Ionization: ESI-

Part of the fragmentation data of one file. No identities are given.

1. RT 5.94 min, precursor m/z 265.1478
265.1478;999

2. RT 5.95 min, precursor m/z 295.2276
295.2277;999

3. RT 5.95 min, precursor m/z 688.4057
688.4058;999

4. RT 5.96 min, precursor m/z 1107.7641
1107.7639;999

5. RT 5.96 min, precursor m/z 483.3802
483.3802;999

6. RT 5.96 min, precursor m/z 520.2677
520.2675;999

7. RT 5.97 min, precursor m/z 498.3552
498.3553;999 323.2229;9

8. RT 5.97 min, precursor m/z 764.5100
764.5103;999

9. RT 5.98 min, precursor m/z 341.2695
341.2696;999 323.2226;293

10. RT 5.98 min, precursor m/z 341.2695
341.2696;999 311.2592;163

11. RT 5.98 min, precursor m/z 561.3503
498.3549;999 130.0875;140

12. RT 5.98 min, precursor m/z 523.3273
523.3274;999

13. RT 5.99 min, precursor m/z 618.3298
498.3553;999 499.3582;304 534.3317;80 500.3610;53 536.3284;25 535.3348;23 618.3298;21 523.3275;13

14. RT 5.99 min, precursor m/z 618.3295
618.3302;999 179.1191;69 377.2196;63 271.1776;41 240.1032;39 253.1671;38 549.2595;35 297.1568;31
240.1353;27

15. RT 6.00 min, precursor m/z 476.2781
476.2780;999

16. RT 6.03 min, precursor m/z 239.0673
239.0676;999 207.0410;25

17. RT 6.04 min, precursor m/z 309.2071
309.2074;999 265.2175;354

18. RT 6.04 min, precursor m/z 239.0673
239.0672;999

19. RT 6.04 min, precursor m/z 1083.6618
504.3103;999 279.2330;737

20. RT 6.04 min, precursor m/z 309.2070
309.2072;999 265.2174;399

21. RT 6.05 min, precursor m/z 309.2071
309.2071;999

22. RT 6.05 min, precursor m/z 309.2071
309.2071;999 265.2172;390 247.2068;14

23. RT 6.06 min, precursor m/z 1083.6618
564.3307;999 565.3337;294 566.3365;62 504.3094;51 1083.6619;26 505.3134;17

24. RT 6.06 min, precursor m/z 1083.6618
564.3311;999 504.3100;916 279.2331;913

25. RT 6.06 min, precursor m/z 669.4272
623.4211;999 356.2385;152 355.2355;130 498.3752;76

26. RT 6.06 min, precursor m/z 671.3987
61.9880;999 255.2332;64 608.4034;35 391.2256;34 152.9961;30 78.9589;24 279.2328;24

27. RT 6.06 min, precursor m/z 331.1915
331.1915;999

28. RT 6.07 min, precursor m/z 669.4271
623.4214;999 356.2385;176 355.2356;162 498.3738;84

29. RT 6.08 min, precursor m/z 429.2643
429.2635;999 208.0740;230

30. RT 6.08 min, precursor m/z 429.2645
429.2641;999 208.0742;131

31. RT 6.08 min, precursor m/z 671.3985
61.9880;999 671.3997;265 608.4033;31

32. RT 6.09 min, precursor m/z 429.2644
429.2627;999 208.0740;176

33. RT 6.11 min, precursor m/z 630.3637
630.3643;999 351.2177;515

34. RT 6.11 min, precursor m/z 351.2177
351.2177;999

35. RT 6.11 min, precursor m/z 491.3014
491.3014;999 489.2860;55

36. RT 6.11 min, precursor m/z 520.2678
520.2678;999

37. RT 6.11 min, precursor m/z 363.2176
363.2179;999 343.2853;165

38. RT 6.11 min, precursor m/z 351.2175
351.2174;999

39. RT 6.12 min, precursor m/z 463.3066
463.3067;999 351.2174;473

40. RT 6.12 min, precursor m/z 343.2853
343.2853;999

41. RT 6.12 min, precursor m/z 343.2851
343.2857;999 59.0135;880

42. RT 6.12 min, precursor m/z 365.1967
365.1967;999

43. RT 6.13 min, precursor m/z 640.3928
594.3885;999

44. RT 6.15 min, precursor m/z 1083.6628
504.3105;999 564.3314;887 279.2332;719

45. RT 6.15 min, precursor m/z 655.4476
655.4476;999 640.3928;151

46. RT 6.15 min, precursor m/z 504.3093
504.3094;999

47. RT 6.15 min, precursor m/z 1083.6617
504.3103;999 564.3314;929 279.2329;602

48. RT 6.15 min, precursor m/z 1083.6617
504.3116;999

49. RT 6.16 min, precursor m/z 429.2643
429.2633;999 208.0741;264

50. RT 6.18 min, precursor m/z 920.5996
920.5994;999

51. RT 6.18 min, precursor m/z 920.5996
265.1480;999 920.6005;143 96.9601;119
